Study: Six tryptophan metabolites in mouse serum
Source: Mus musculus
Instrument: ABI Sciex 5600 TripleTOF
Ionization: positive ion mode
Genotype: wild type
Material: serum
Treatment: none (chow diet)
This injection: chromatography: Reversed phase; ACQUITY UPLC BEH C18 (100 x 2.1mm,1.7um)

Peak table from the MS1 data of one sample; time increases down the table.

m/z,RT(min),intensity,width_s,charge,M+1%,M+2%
393.2974,3.46,1.2e2,31,-,-,-
159.9641,3.46,1.0e2,34,-,-,-
134.0804,3.46,1.0e2,34,-,-,-
355.1075,3.46,8.9e1,23,-,-,-
115.9631,3.46,7.9e1,18,-,-,-
171.9934,3.46,7.7e1,31,-,-,-
131.9670,3.46,7.1e1,18,-,-,-
257.0993,3.50,1.9e2,10,-,-,-
113.1070,3.50,1.9e2,36,-,-,-
372.1003,3.50,1.5e2,13,-,-,-
392.2883,3.50,1.2e2,60,-,-,-
149.0243,3.50,1.0e2,16,-,-,-
187.0878,3.50,8.5e1,16,-,-,-
128.9508,3.50,7.7e1,34,-,-,-
136.0609,3.50,7.3e1,10,-,-,-
83.9970,3.50,6.8e1,18,-,-,-
141.0546,3.54,4.8e2,10,-,-,-
121.0644,3.54,2.1e2,8,-,-,-
102.0912,3.54,1.4e2,16,-,-,-
236.9407,3.58,1.1e2,28,-,-,-
332.0972,3.58,8.2e1,18,-,-,-
155.0695,3.63,9.0e2,8,-,-,-
173.0793,3.63,3.3e2,18,-,-,-
127.0745,3.63,2.1e2,8,-,-,-
568.2121,3.63,1.6e2,18,-,-,-
114.0906,3.63,7.4e1,18,-,-,-
160.0746,3.63,7.3e1,31,-,-,-
279.1336,3.67,1.3e3,8,-,-,-
185.0800,3.67,4.9e2,10,-,-,-
122.0955,3.67,1.2e2,13,-,-,-
298.0370,3.67,1.2e2,16,-,-,-
177.9472,3.67,9.8e1,18,-,-,-
178.1212,3.67,5.8e1,10,-,-,-
199.0949,3.71,2.2e2,18,-,-,-
139.9624,3.71,6.1e1,16,-,-,-
254.1363,3.76,5.3e2,10,-,-,-
199.0568,3.76,3.4e2,13,-,-,-
77.3431,3.76,6.6e1,18,-,-,-
255.0563,3.80,1.9e2,31,-,-,-
116.0700,3.80,1.6e2,47,-,-,-
392.2855,3.80,1.6e2,41,-,-,-
171.0619,3.89,2.6e2,13,-,-,-
279.0922,3.89,1.5e2,73,-,-,-
336.1296,3.89,1.4e2,21,-,-,-
157.0823,3.93,4.5e2,18,-,-,-
89.9384,3.93,3.1e2,13,-,-,-
72.9357,3.93,1.8e2,23,-,-,-
190.9324,3.97,2.3e2,23,-,-,-
155.0683,3.97,1.1e2,13,-,-,-
194.1160,4.02,2.1e2,21,-,-,-
384.3104,4.02,8.6e1,47,-,-,-
164.9201,4.06,1.5e2,16,-,-,-
276.9787,4.06,1.1e2,18,-,-,-
98.9839,4.06,9.0e1,10,-,-,-
284.8694,4.10,1.7e2,16,-,-,-
68.9930,4.10,1.6e2,36,-,-,-
128.9513,4.10,1.5e2,13,-,-,-
233.9812,4.10,9.3e1,13,-,-,-
139.9618,4.10,7.2e1,10,-,-,-
394.1650,4.15,3.7e2,16,-,-,-
177.0904,4.15,2.0e2,18,-,-,-
231.1231,4.15,1.4e2,10,-,-,-
202.9500,4.15,6.6e1,16,-,-,-
224.0916,4.19,3.2e2,16,-,-,-
195.1011,4.19,2.2e2,16,-,-,-
186.9584,4.19,1.4e2,28,-,-,-
197.0792,4.19,1.2e2,13,-,-,-
142.9373,4.19,1.1e2,23,-,-,-
131.9678,4.19,5.0e1,18,-,-,-
462.1910,4.23,3.0e2,21,-,-,-
255.0596,4.23,1.6e2,16,-,-,-
55.0071,4.23,1.5e2,26,-,-,-
390.1417,4.23,1.2e2,16,-,-,-
167.0687,4.23,1.0e2,13,-,-,-
83.9964,4.23,6.0e1,18,-,-,-
199.0960,4.28,6.2e2,8,-,-,-
163.0758,4.28,2.0e2,21,-,-,-
181.0853,4.28,1.9e2,18,-,-,-
236.9425,4.28,1.4e2,26,-,-,-
358.2013,4.28,1.3e2,10,-,-,-
215.0164,4.28,1.0e2,41,-,-,-
133.9263,4.28,8.9e1,28,-,-,-
310.1135,4.28,8.3e1,16,-,-,-
393.2962,4.28,5.5e1,21,-,-,-
56.9640,4.28,3.4e1,23,-,-,-
157.0825,4.32,1.3e3,16,1,14,-
225.0733,4.32,5.4e2,18,-,-,-
122.9634,4.32,3.4e2,243,-,-,-
341.0934,4.32,2.3e2,8,-,-,-
257.1462,4.32,1.3e2,23,-,-,-
821.3679,4.32,1.2e2,21,-,-,-
121.0640,4.32,1.1e2,21,-,-,-
141.0703,4.32,1.0e2,36,-,-,-
194.0747,4.36,4.2e2,8,-,-,-
307.5853,4.36,1.8e2,34,-,-,-
82.9963,4.36,1.6e2,57,-,-,-
98.9609,4.36,7.3e1,78,-,-,-
69.0137,4.36,6.9e1,44,-,-,-
184.0581,4.36,5.4e1,54,-,-,-
190.0494,4.40,6.6e2,13,-,-,-
308.0893,4.40,2.4e2,18,-,-,-
146.0594,4.40,2.4e2,18,-,-,-
139.0740,4.40,2.1e2,18,-,-,-
193.9218,4.40,8.6e1,41,-,-,-
145.0489,4.40,7.3e1,26,-,-,-
237.0758,4.40,5.4e1,23,-,-,-
159.1150,4.40,4.7e1,28,-,-,-
95.0851,4.45,9.9e2,8,-,-,-
259.0249,4.45,7.9e2,13,-,-,-
249.0712,4.45,7.6e2,8,-,-,-
347.0379,4.45,6.8e2,13,-,-,-
105.0696,4.45,5.9e2,8,-,-,-
509.1307,4.45,5.6e2,10,-,-,-
446.1194,4.45,4.3e2,21,-,-,-
225.0434,4.45,2.6e2,8,-,-,-
79.0538,4.45,2.5e2,13,-,-,-
125.0590,4.45,2.2e2,13,-,-,-
300.0297,4.45,2.2e2,10,-,-,-
369.0229,4.45,1.4e2,10,-,-,-
113.0592,4.45,8.6e1,47,-,-,-
159.9648,4.45,7.5e1,18,-,-,-
71.9289,4.49,1.6e2,26,-,-,-
84.9593,4.49,1.1e2,44,-,-,-
288.8992,4.49,6.8e1,31,-,-,-
114.0907,4.53,4.2e2,10,-,-,-
81.0696,4.53,2.9e2,16,-,-,-
91.0531,4.53,5.6e1,16,-,-,-
201.1093,4.58,4.8e2,16,-,-,-
285.0298,4.58,4.5e2,16,-,-,-
174.0834,4.58,3.3e2,16,-,-,-
87.0437,4.58,2.1e2,16,-,-,-
185.1143,4.58,2.0e2,21,-,-,-
371.1010,4.58,8.7e1,57,-,-,-
292.1005,4.58,8.5e1,18,-,-,-
182.0786,4.62,4.1e2,8,-,-,-
155.1055,4.62,1.6e2,34,-,-,-
145.9531,4.66,5.1e1,21,-,-,-
365.0840,4.71,9.3e2,10,1,18,-
211.0937,4.71,5.7e2,13,-,-,-
153.0906,4.71,3.6e2,16,-,-,-
212.0967,4.71,1.7e2,13,-,-,-
359.2029,4.71,1.3e2,31,-,-,-
121.0643,4.71,1.0e2,18,-,-,-
195.9119,4.71,9.4e1,78,-,-,-
393.2959,4.71,8.7e1,41,-,-,-
310.1119,4.71,7.8e1,26,-,-,-
173.0800,4.75,1.2e3,10,-,-,-
275.1583,4.75,8.2e1,16,-,-,-
281.0972,4.79,1.4e2,21,-,-,-
261.1303,4.79,1.3e2,23,-,-,-
182.9611,4.79,1.1e2,47,-,-,-
177.9475,4.79,9.0e1,39,-,-,-
98.9839,4.79,6.7e1,26,-,-,-
191.1043,4.79,6.6e1,18,-,-,-
225.0733,4.84,2.8e2,21,-,-,-
55.0098,4.84,1.6e2,65,-,-,-
236.9393,4.84,1.4e2,73,-,-,-
149.0229,4.84,1.4e2,65,-,-,-
114.9700,4.84,1.2e2,78,-,-,-
255.0585,4.84,7.2e1,23,-,-,-
129.0528,4.84,7.1e1,18,-,-,-
392.2844,4.92,1.3e2,28,-,-,-
210.9244,4.92,9.6e1,36,-,-,-
283.1163,4.92,7.8e1,34,-,-,-
363.0749,4.92,7.5e1,23,-,-,-
543.2767,4.97,1.8e2,23,-,-,-
613.1590,4.97,1.1e2,18,-,-,-
355.1067,4.97,1.1e2,36,-,-,-
309.2004,4.97,9.7e1,23,-,-,-
116.0696,4.97,8.8e1,39,-,-,-
142.9377,4.97,7.3e1,54,-,-,-
213.1098,5.01,9.8e2,13,-,-,-
137.0952,5.01,2.0e2,18,-,-,-
285.1307,5.01,1.6e2,16,-,-,-
177.0906,5.05,4.2e2,10,-,-,-
195.1004,5.05,3.9e2,10,-,-,-
134.0595,5.05,3.6e2,18,-,-,-
527.1419,5.05,3.3e2,16,-,-,-
292.9887,5.05,2.0e2,13,-,-,-
251.1271,5.05,1.6e2,16,-,-,-
436.3380,5.05,1.1e2,21,-,-,-
404.2177,5.05,1.0e2,28,-,-,-
77.3428,5.05,5.6e1,21,-,-,-
302.0978,5.05,4.9e1,16,-,-,-
153.0895,5.10,5.4e2,8,-,-,-
171.1006,5.10,4.2e2,16,-,-,-
257.9802,5.10,4.1e2,21,-,-,-
289.1254,5.10,3.5e2,13,-,-,-
308.9635,5.10,2.4e2,23,-,-,-
132.0437,5.10,1.9e2,16,-,-,-
527.2829,5.10,1.5e2,31,-,-,-
215.1235,5.10,9.2e1,18,-,-,-
60.0439,5.10,8.3e1,83,-,-,-
214.0168,5.10,6.8e1,16,-,-,-
233.9815,5.10,4.2e1,26,-,-,-
480.1996,5.14,3.0e2,16,-,-,-
420.1781,5.18,5.9e2,21,-,-,-
221.0775,5.18,2.0e2,18,-,-,-
177.0524,5.18,8.3e1,28,-,-,-
239.0885,5.22,7.8e2,10,1,10,-
